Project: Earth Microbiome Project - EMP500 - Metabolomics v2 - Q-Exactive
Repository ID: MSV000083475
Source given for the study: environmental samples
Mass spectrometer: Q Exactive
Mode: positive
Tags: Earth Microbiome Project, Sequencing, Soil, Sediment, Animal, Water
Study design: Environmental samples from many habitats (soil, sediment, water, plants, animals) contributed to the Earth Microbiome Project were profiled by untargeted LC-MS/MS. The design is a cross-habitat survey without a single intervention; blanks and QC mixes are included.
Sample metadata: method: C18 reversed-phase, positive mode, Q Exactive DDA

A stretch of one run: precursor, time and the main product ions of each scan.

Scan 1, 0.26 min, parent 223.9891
```text
73.0169;36
84.9599;95
86.9932;47
102.9704;49
110.0090;45
128.0194;260
130.0166;44
134.9988;71
146.0298;53
162.9941;86
165.9205;50
171.0216;32
190.9891;327
200.9231;322
200.9732;146
218.8998;53
218.9344;307
218.9836;999
```

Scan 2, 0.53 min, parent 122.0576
```text
60.9869;54
62.9295;333
66.0891;41
78.9973;103
80.9451;112
97.0077;999
99.0034;169
104.0087;123
116.9661;426
122.0585;176
```

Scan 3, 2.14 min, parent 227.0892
```text
86.0965;236
90.9766;274
227.0893;999
```

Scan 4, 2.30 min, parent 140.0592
```text
56.9651;23
74.0967;993
80.9411;22
80.9452;142
98.9558;66
111.9683;57
114.0889;110
116.9659;999
126.0438;24
```

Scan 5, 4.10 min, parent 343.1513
```text
67.0547;81
71.0495;54
81.0702;114
91.0543;54
95.0491;78
95.0856;72
97.0658;55
107.0314;56
107.0494;87
107.0857;69
109.0648;80
131.0854;54
161.0958;68
169.1019;72
170.2125;57
219.0607;66
263.0155;57
343.1522;999
```

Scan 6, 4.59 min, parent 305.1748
```text
57.0340;669
79.0544;822
81.0701;328
91.0543;326
93.0699;854
105.0699;490
107.0491;537
109.0650;509
121.0648;999
123.0805;560
129.0699;323
131.0854;311
147.0806;313
149.0596;717
149.0957;362
169.1014;338
287.1631;398
305.1726;979
```

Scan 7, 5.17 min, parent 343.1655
```text
57.0339;22
81.0701;20
95.0494;17
95.0857;15
107.0492;16
109.0646;21
117.0704;14
121.0634;14
131.0858;13
149.0967;13
195.0994;73
209.1149;195
221.1153;17
240.2322;36
283.1681;40
289.1782;55
307.1880;999
311.1617;16
```

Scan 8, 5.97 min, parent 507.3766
```text
64.0407;27
70.0164;24
210.1101;432
320.2553;325
471.5392;30
507.3754;999
```

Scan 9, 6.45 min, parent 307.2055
```text
81.0702;206
95.0857;208
105.0698;161
119.0856;321
121.1012;178
133.1011;292
145.1013;228
157.1011;230
159.1167;187
171.1166;183
173.1328;163
195.1171;180
197.1324;187
207.1166;177
221.1324;212
223.1484;158
289.1945;204
307.2033;999
```

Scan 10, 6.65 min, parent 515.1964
```text
101.9297;52
151.8509;50
161.0373;47
192.1100;55
260.2148;53
260.2427;51
275.1100;106
479.2212;92
515.1982;999
```

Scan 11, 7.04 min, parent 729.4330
```text
133.0255;99
149.0937;198
177.0887;349
191.1037;179
192.1122;135
233.1149;85
248.1380;130
259.1304;101
261.1467;114
273.1462;999
274.1542;266
287.1581;81
302.1495;405
330.1797;175
339.1914;90
353.2071;103
382.2102;668
396.2271;144
```

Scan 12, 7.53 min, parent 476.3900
```text
57.0704;236
58.0737;40
118.8774;13
194.1151;410
195.1186;203
210.9258;12
251.0467;623
252.0498;465
282.9571;11
307.0739;24
307.1094;455
308.1126;599
340.2799;12
363.1719;422
364.1752;999
419.2343;31
420.2375;158
471.7337;13
```
